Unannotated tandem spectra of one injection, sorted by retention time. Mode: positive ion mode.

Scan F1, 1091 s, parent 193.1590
- 70.0131 → 35
- 95.1091 → 6
- 105.1331 → 25
- 107.1411 → 20
- 110.0481 → 8
- 133.0700 → 10
- 138.0590 → 7
- 149.1330 → 6
- 151.9830 → 11
- 164.2121 → 7
- 165.0801 → 27
- 166.1111 → 23
- 175.1421 → 100
- 176.0450 → 6

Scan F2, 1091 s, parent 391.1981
- 167.0650 → 14
- 235.1581 → 10
- 253.0890 → 15
- 344.2090 → 11
- 345.2870 → 10
- 346.3381 → 18
- 347.2161 → 11
- 355.2771 → 10
- 362.1591 → 46
- 363.1920 → 42
- 364.2661 → 23
- 372.2591 → 55
- 373.1260 → 100
- 374.1230 → 46

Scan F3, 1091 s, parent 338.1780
- 266.0721 → 55
- 267.1001 → 100
- 268.0721 → 16
- 285.0830 → 20
- 286.0321 → 3
- 308.1781 → 11
- 320.0921 → 18
- 321.1250 → 3

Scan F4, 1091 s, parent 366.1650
- 295.0661 → 4
- 319.3191 → 5
- 320.1710 → 100
- 321.1421 → 30
- 322.0840 → 5
- 323.1160 → 3
- 329.9761 → 5
- 335.1790 → 6
- 337.2310 → 5
- 338.1501 → 32
- 339.0611 → 14
- 347.1421 → 18
- 348.1911 → 20
- 349.1371 → 8

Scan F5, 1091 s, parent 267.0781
- 195.0661 → 8
- 210.0951 → 21
- 211.0700 → 8
- 227.1091 → 3
- 237.0191 → 5
- 238.0660 → 10
- 239.0590 → 100
- 240.0731 → 11
- 257.1181 → 22
- 258.0481 → 3

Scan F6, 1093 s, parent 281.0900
- 97.0491 → 33
- 108.9750 → 8
- 115.0801 → 3
- 119.1271 → 100
- 127.0150 → 16
- 137.1471 → 9
- 145.0591 → 19
- 215.1001 → 8
- 221.0840 → 7
- 233.0960 → 9
- 245.0901 → 5
- 263.0651 → 98
- 263.9751 → 8

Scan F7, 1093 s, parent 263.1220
- 91.0020 → 7
- 108.9940 → 8
- 119.0560 → 65
- 127.0790 → 3
- 233.0491 → 92
- 233.8290 → 5
- 245.0501 → 100
- 245.7810 → 4

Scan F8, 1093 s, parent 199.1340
- 68.0090 → 4
- 86.0631 → 100
- 136.1461 → 52
- 136.9971 → 3
- 143.1480 → 17
- 153.1041 → 41
- 154.1261 → 19
- 171.1671 → 31
- 172.1010 → 5
- 181.1870 → 20

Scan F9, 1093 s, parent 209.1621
- 86.0291 → 62
- 125.1471 → 16
- 149.1240 → 32
- 163.1031 → 34
- 164.0491 → 75
- 165.1561 → 25
- 166.1271 → 22
- 173.1121 → 17
- 180.1801 → 28
- 181.1341 → 85
- 182.1290 → 17
- 190.1701 → 13
- 191.1400 → 100
- 192.1491 → 53

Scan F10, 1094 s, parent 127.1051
- 70.0831 → 14
- 71.0561 → 6
- 82.0421 → 42
- 99.0491 → 100
- 99.9721 → 3

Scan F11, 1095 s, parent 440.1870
- 309.0790 → 21
- 310.1080 → 12
- 327.1691 → 9
- 371.1690 → 13
- 372.1591 → 6
- 383.1091 → 15
- 392.1241 → 100
- 393.1410 → 28
- 394.1731 → 28
- 395.1080 → 9
- 412.1931 → 6
- 421.3110 → 21
- 422.2130 → 38
- 423.1841 → 12

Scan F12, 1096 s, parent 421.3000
- 263.1760 → 18
- 267.0240 → 10
- 281.1630 → 11
- 291.2811 → 29
- 307.3170 → 11
- 335.2981 → 9
- 376.1920 → 14
- 379.2431 → 16
- 385.2601 → 10
- 392.1530 → 100
- 393.2711 → 19
- 394.0731 → 14
- 403.2131 → 73
- 404.3671 → 14

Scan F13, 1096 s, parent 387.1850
- 119.0601 → 16
- 127.0851 → 28
- 137.0981 → 6
- 145.0230 → 8
- 203.1410 → 8
- 233.0331 → 16
- 245.1321 → 11
- 263.0741 → 39
- 263.9131 → 4
- 265.1041 → 25
- 267.1420 → 4
- 281.0920 → 100
- 282.0551 → 4
- 369.1981 → 34

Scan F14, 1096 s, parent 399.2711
- 298.2910 → 19
- 315.3461 → 23
- 316.2101 → 37
- 341.1180 → 15
- 352.1300 → 20
- 353.2621 → 84
- 354.2330 → 69
- 355.0431 → 22
- 370.1420 → 47
- 371.1811 → 66
- 372.1071 → 32
- 380.2480 → 67
- 381.2840 → 85
- 382.2310 → 100

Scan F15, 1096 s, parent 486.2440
- 232.1911 → 3
- 338.1011 → 5
- 412.1741 → 13
- 430.1660 → 4
- 440.2241 → 11
- 441.2870 → 5
- 457.3941 → 3
- 458.2100 → 88
- 459.2260 → 16
- 467.3170 → 9
- 468.1840 → 100
- 469.1780 → 14

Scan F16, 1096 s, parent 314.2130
- 145.0731 → 11
- 156.1691 → 9
- 171.0801 → 16
- 183.0611 → 31
- 203.1241 → 11
- 215.1011 → 80
- 216.1060 → 10
- 217.0641 → 34
- 229.0841 → 71
- 230.0461 → 13
- 253.1711 → 25
- 270.1761 → 11
- 297.1481 → 100
- 298.1530 → 22

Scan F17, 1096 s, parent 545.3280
- 455.3641 → 9
- 473.3371 → 36
- 491.3670 → 100
- 492.3300 → 3
- 508.7461 → 3
- 509.3800 → 60
- 527.3021 → 24

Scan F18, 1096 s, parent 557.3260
- 233.1581 → 28
- 307.1010 → 32
- 443.2191 → 27
- 499.3891 → 25
- 511.1730 → 28
- 513.1221 → 25
- 521.1801 → 24
- 522.3500 → 28
- 528.3751 → 27
- 529.1801 → 49
- 530.1920 → 30
- 538.3130 → 61
- 539.2760 → 100
- 540.2090 → 59

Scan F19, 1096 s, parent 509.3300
- 211.2301 → 5
- 455.3291 → 14
- 473.3711 → 42
- 490.2191 → 9
- 491.3451 → 100

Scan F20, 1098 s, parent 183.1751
- 70.0860 → 5
- 127.0471 → 15
- 155.1621 → 100
- 156.1561 → 10

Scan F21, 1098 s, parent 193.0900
- 69.9401 → 29
- 87.0661 → 6
- 105.0591 → 36
- 107.1461 → 19
- 115.0880 → 3
- 133.1501 → 12
- 135.0781 → 6
- 138.0910 → 9
- 150.1021 → 3
- 152.0090 → 18
- 164.1961 → 14
- 165.0950 → 26
- 166.0331 → 26
- 175.1081 → 100

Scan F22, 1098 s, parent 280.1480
- 167.0811 → 6
- 195.0791 → 100
- 196.0631 → 14
- 213.0741 → 12

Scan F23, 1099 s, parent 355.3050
- 109.1111 → 10
- 127.0401 → 84
- 137.1001 → 8
- 155.1431 → 100
- 156.1761 → 15
- 160.0930 → 50
- 187.9290 → 5
- 209.1031 → 72
- 267.0320 → 14
- 299.2050 → 13
- 310.8391 → 5
- 328.1281 → 10
- 336.1011 → 4
- 337.0301 → 7

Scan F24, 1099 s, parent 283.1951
- 185.1631 → 29
- 211.1101 → 35
- 223.1440 → 37
- 227.0841 → 27
- 238.1391 → 23
- 239.0791 → 95
- 240.1341 → 37
- 241.1901 → 50
- 247.0780 → 26
- 254.1361 → 42
- 255.1060 → 80
- 256.1010 → 88
- 265.1620 → 100
- 266.1110 → 44

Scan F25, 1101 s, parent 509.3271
- 211.1881 → 4
- 349.2180 → 3
- 437.3190 → 3
- 455.2831 → 14
- 473.3470 → 50
- 490.5551 → 9
- 491.3961 → 100
- 492.4571 → 4

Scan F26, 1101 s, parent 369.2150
- 212.1121 → 11
- 254.9761 → 9
- 313.1741 → 11
- 322.2731 → 8
- 323.2701 → 26
- 324.1740 → 15
- 325.2070 → 13
- 333.1820 → 19
- 340.2770 → 11
- 341.1771 → 33
- 342.2350 → 14
- 350.2391 → 47
- 351.2350 → 100
- 352.2081 → 24

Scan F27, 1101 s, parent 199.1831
- 67.9660 → 4
- 86.0571 → 100
- 136.1221 → 61
- 137.0581 → 3
- 143.1020 → 17
- 153.1071 → 53
- 154.0591 → 23
- 156.9861 → 4
- 170.1011 → 4
- 171.1371 → 32
- 172.2101 → 8
- 181.1561 → 22
- 182.1061 → 4

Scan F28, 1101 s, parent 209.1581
- 86.0941 → 64
- 127.0631 → 10
- 149.1091 → 17
- 151.1831 → 15
- 163.1131 → 26
- 164.0951 → 60
- 165.0870 → 14
- 166.0851 → 21
- 173.1050 → 12
- 180.2161 → 26
- 181.1750 → 48
- 182.1320 → 12
- 191.1431 → 100
- 192.0981 → 31

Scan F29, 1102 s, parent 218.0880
- 144.0931 → 19
- 147.0451 → 25
- 159.0760 → 26
- 161.1311 → 18
- 162.0260 → 27
- 172.0601 → 100
- 173.0741 → 25
- 175.1251 → 28
- 189.1451 → 39
- 190.0841 → 82
- 191.0611 → 15
- 199.2021 → 42
- 200.1501 → 27
- 201.1861 → 12

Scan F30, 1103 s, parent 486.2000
- 232.2741 → 3
- 338.0741 → 4
- 412.1981 → 15
- 440.2920 → 6
- 441.2201 → 5
- 450.0480 → 3
- 457.2711 → 7
- 458.2100 → 61
- 459.3721 → 8
- 467.2331 → 15
- 468.2301 → 100
- 469.1371 → 9

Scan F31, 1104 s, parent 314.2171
- 110.0520 → 9
- 145.0700 → 12
- 156.1691 → 15
- 171.0741 → 15
- 183.0241 → 34
- 215.0621 → 100
- 216.0031 → 15
- 217.1571 → 30
- 229.1431 → 57
- 230.1631 → 12
- 253.1891 → 40
- 285.3141 → 11
- 297.1551 → 90
- 298.1410 → 27

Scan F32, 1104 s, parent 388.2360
- 204.1620 → 4
- 244.1670 → 32
- 245.0910 → 5
- 258.0731 → 5
- 272.1461 → 7
- 274.2090 → 5
- 282.0871 → 3
- 300.1971 → 10
- 324.2401 → 16
- 325.2380 → 4
- 342.2231 → 100
- 343.2440 → 25
- 370.2090 → 39
- 371.2381 → 8

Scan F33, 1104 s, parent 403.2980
- 275.2171 → 29
- 279.2291 → 21
- 305.1781 → 22
- 321.1641 → 21
- 333.2251 → 28
- 347.2191 → 34
- 358.1831 → 41
- 360.1481 → 23
- 361.2761 → 41
- 374.1671 → 23
- 375.1411 → 43
- 384.2891 → 31
- 385.2201 → 100
- 386.2131 → 36

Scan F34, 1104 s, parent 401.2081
- 287.0341 → 8
- 289.2711 → 8
- 331.2521 → 10
- 333.0450 → 22
- 345.1271 → 30
- 355.1721 → 12
- 356.1220 → 25
- 357.1121 → 10
- 357.9891 → 17
- 373.2310 → 100
- 374.2291 → 43
- 383.2411 → 63
- 384.1641 → 17
- 385.0750 → 10

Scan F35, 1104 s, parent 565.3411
- 435.2141 → 5
- 452.1091 → 6
- 504.2771 → 4
- 507.1041 → 5
- 518.9971 → 5
- 520.2170 → 7
- 522.1340 → 5
- 529.2961 → 5
- 536.2101 → 7
- 537.2480 → 14
- 538.2350 → 8
- 546.3600 → 18
- 547.2610 → 100
- 548.2720 → 53

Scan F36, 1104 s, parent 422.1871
- 263.1400 → 23
- 291.0800 → 100
- 292.1820 → 6
- 309.0191 → 35
- 309.9590 → 8
- 376.1871 → 82
- 377.1520 → 19
- 404.1550 → 33
- 405.0961 → 9

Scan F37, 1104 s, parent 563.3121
- 391.1901 → 14
- 484.1120 → 8
- 500.0410 → 9
- 502.0751 → 14
- 509.2431 → 8
- 518.1640 → 10
- 519.3961 → 12
- 520.1581 → 12
- 527.1770 → 18
- 535.1750 → 12
- 536.2090 → 19
- 545.2781 → 100
- 546.2690 → 80
- 547.4031 → 44

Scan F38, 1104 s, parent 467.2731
- 157.0840 → 34
- 177.0831 → 19
- 215.1570 → 48
- 235.1811 → 38
- 293.1371 → 83
- 311.1720 → 14
- 351.0870 → 54
- 409.3500 → 25
- 421.2341 → 20
- 431.2060 → 18
- 438.3061 → 15
- 439.2471 → 26
- 448.2511 → 45
- 449.2771 → 100

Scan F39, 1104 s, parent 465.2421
- 404.1971 → 14
- 411.2811 → 9
- 419.1360 → 16
- 420.3151 → 13
- 421.2620 → 12
- 429.2510 → 33
- 434.0751 → 10
- 435.0291 → 9
- 436.2431 → 11
- 437.2930 → 31
- 438.1520 → 13
- 446.1981 → 45
- 447.2231 → 100
- 448.2971 → 52

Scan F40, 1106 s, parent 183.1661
- 70.0241 → 5
- 127.0971 → 13
- 139.1451 → 7
- 155.0861 → 100
- 156.1101 → 7

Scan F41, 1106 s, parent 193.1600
- 69.9891 → 22
- 105.0571 → 25
- 107.0841 → 28
- 119.0931 → 10
- 123.0780 → 10
- 133.0931 → 15
- 137.0351 → 17
- 138.1161 → 8
- 151.0711 → 82
- 152.1101 → 26
- 165.0651 → 33
- 166.0491 → 33
- 175.1420 → 100
- 179.1161 → 9

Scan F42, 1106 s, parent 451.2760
- 283.1521 → 6
- 353.2301 → 7
- 360.8481 → 6
- 365.1960 → 8
- 405.0941 → 11
- 406.0131 → 16
- 409.0981 → 6
- 415.2961 → 19
- 422.1701 → 6
- 423.2010 → 21
- 424.1540 → 6
- 432.3111 → 20
- 433.3191 → 100
- 434.1790 → 20

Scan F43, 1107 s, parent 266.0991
- 167.0241 → 24
- 185.0470 → 6
- 195.0681 → 41
- 196.0301 → 5
- 213.0831 → 7
- 221.1711 → 3
- 248.1421 → 100
- 249.1270 → 25

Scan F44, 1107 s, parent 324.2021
- 211.1240 → 50
- 225.2241 → 23
- 238.2591 → 10
- 239.1331 → 100
- 253.1181 → 44
- 255.2491 → 14
- 267.0741 → 5
- 279.2661 → 6
- 295.1711 → 6
- 296.3221 → 11
- 297.0900 → 9
- 305.1951 → 8
- 306.1350 → 9
- 307.2391 → 9

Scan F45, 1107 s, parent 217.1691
- 70.0301 → 26
- 120.0391 → 19
- 149.0480 → 3
- 160.9480 → 4
- 172.1091 → 100
- 173.1131 → 12
- 189.1681 → 21
- 190.1281 → 4

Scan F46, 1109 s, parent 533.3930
- 349.2501 → 14
- 445.2480 → 7
- 514.3210 → 6
- 515.3251 → 100
- 516.3361 → 27

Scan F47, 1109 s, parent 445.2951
- 194.0590 → 11
- 239.9990 → 10
- 274.0830 → 5
- 313.0970 → 8
- 398.1581 → 20
- 427.3480 → 100
- 428.2421 → 22
- 428.9870 → 13

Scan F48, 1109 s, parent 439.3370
- 187.1211 → 5
- 201.1511 → 5
- 203.2091 → 4
- 269.2661 → 7
- 281.1910 → 4
- 299.2260 → 5
- 341.2460 → 5
- 351.3240 → 4
- 353.3050 → 25
- 383.2161 → 4
- 392.1560 → 10
- 403.2891 → 10
- 421.3350 → 100
- 422.3291 → 16

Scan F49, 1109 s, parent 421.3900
- 227.1591 → 20
- 239.1880 → 14
- 253.1361 → 13
- 279.2130 → 17
- 281.2220 → 38
- 283.2450 → 13
- 311.1100 → 16
- 323.2601 → 23
- 335.2220 → 45
- 351.2430 → 19
- 365.3151 → 20
- 379.2121 → 15
- 403.3260 → 100
- 404.3891 → 19

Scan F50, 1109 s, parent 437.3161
- 229.1660 → 8
- 267.1931 → 6
- 311.1471 → 6
- 312.1790 → 9
- 337.3461 → 6
- 351.2561 → 25
- 352.1291 → 8
- 392.1771 → 11
- 394.1831 → 7
- 395.3141 → 6
- 409.1811 → 12
- 410.1671 → 8
- 419.3271 → 100
- 420.2681 → 43

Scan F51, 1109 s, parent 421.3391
- 201.2131 → 10
- 253.2581 → 12
- 281.2201 → 32
- 297.2200 → 15
- 319.1981 → 10
- 323.3681 → 10
- 335.2340 → 37
- 337.3181 → 15
- 339.2090 → 11
- 365.2281 → 17
- 379.2791 → 10
- 393.2081 → 16
- 403.2791 → 100
- 404.2230 → 25

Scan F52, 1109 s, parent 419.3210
- 233.1380 → 12
- 251.0731 → 11
- 263.0260 → 19
- 279.1371 → 10
- 291.1021 → 11
- 307.0840 → 19
- 333.3611 → 21
- 374.1710 → 34
- 377.2170 → 12
- 389.1801 → 12
- 391.2160 → 31
- 392.1301 → 46
- 401.2401 → 100
- 402.3151 → 48

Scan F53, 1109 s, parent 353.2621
- 127.0700 → 14
- 170.8920 → 18
- 185.0660 → 10
- 187.1610 → 12
- 211.1081 → 16
- 213.2300 → 50
- 229.0370 → 9
- 251.2421 → 14
- 255.2661 → 11
- 265.2231 → 9
- 267.2251 → 57
- 269.2480 → 10
- 297.2000 → 16
- 335.2780 → 100

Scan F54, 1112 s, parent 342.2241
- 146.0630 → 10
- 172.1221 → 21
- 174.1291 → 8
- 185.0331 → 8
- 194.1570 → 18
- 200.0691 → 32
- 202.2031 → 49
- 214.1231 → 16
- 228.0070 → 20
- 284.2621 → 100
- 285.1581 → 29
- 297.1230 → 14
- 313.3270 → 8
- 324.2380 → 11

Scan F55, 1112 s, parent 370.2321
- 177.1220 → 12
- 244.0881 → 13
- 277.2210 → 16
- 295.2931 → 26
- 300.1561 → 19
- 314.2130 → 14
- 324.2291 → 81
- 325.1920 → 32
- 334.3210 → 20
- 342.1941 → 64
- 343.1711 → 31
- 351.3031 → 48
- 352.2401 → 100
- 353.2001 → 56

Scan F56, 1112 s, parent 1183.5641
- 601.2470 → 16
- 735.4180 → 14
- 769.3420 → 26
- 770.3521 → 15
- 883.2701 → 16
- 995.5251 → 17
- 1013.4250 → 22
- 1052.5250 → 17
- 1070.1071 → 14
- 1137.4830 → 12
- 1155.5841 → 43
- 1156.6531 → 21
- 1165.5000 → 100
- 1166.5870 → 36

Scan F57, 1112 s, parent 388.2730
- 212.1421 → 4
- 244.0981 → 46
- 245.1050 → 9
- 246.0961 → 5
- 258.1251 → 5
- 272.0790 → 5
- 274.0880 → 7
- 300.0721 → 5
- 324.2170 → 18
- 325.2440 → 4
- 342.2191 → 100
- 343.1510 → 35
- 370.2550 → 35
- 371.2440 → 9

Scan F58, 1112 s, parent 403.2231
- 275.2231 → 33
- 279.2140 → 22
- 319.1790 → 29
- 320.8191 → 25
- 333.2620 → 21
- 347.3321 → 28
- 356.2771 → 18
- 361.2591 → 24
- 374.1721 → 21
- 375.2231 → 55
- 376.1381 → 19
- 384.2961 → 43
- 385.2941 → 100
- 386.1551 → 25

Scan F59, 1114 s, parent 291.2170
- 127.1371 → 8
- 159.1081 → 6
- 187.1341 → 21
- 195.0550 → 6
- 199.1221 → 6
- 201.2231 → 8
- 203.2341 → 7
- 205.1531 → 14
- 217.1670 → 8
- 255.2361 → 32
- 263.1261 → 12
- 264.0811 → 27
- 273.1841 → 100
- 273.9471 → 8

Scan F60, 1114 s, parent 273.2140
- 159.1671 → 6
- 171.1811 → 7
- 173.1080 → 8
- 175.1441 → 14
- 185.1591 → 9
- 188.1711 → 6
- 199.0950 → 11
- 201.2001 → 20
- 213.1901 → 11
- 215.1610 → 11
- 217.2031 → 12
- 245.1271 → 6
- 255.2221 → 100
- 256.1301 → 7

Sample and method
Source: Trichophyton erinacei
Acquired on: Orbitrap Fusion
Medium: Sabouraud dextrose broth
Strain: IMI 101051
Material: culture broth extract
Extract: HP-20 resin, acetone eluate
Title: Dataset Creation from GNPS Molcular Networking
